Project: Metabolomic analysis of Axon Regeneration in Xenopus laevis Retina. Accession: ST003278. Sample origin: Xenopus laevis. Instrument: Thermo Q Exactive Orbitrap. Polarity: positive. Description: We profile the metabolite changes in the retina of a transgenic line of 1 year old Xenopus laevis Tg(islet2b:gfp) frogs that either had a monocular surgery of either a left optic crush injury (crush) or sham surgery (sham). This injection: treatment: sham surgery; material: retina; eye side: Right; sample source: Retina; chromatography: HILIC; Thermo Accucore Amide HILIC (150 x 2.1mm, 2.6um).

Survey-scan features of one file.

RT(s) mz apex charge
86 284.3382 1.2e5 -
86 318.1690 1.1e5 -
86 594.3979 1.1e5 -
86 471.3566 1.1e5 -
86 269.1891 1.1e5 -
86 366.2910 1.1e5 -
86 612.3666 1.1e5 -
86 616.4611 1.1e5 -
86 590.4240 1.0e5 -
86 884.5402 1.0e5 -
86 371.2757 1.0e5 -
86 341.0878 1.0e5 -
86 752.5134 1.0e5 -
86 313.0817 9.8e4 -
86 388.2314 9.7e4 -
86 538.5174 9.5e4 -
86 795.5194 9.0e4 -
86 106.0458 8.9e4 -
86 567.3618 8.8e4 -
86 557.1774 8.6e4 -
86 230.2472 8.6e4 -
86 488.2992 8.4e4 -
86 510.4349 8.3e4 -
86 221.1101 8.3e4 -
86 284.3233 8.2e4 -
86 285.3272 8.1e4 -
86 502.3146 8.1e4 -
86 476.3568 8.0e4 -
86 383.2778 8.0e4 -
86 500.2989 7.6e4 -
86 458.3459 7.5e4 -
86 665.4640 7.3e4 -
86 317.1309 7.3e4 -
86 468.3093 7.1e4 -
86 518.3095 7.1e4 -
86 846.4386 6.8e4 -
90 181.0593 1.0e5 -
90 149.0818 9.0e4 -
93 240.0269 8.5e5 -
93 196.0033 7.0e5 -
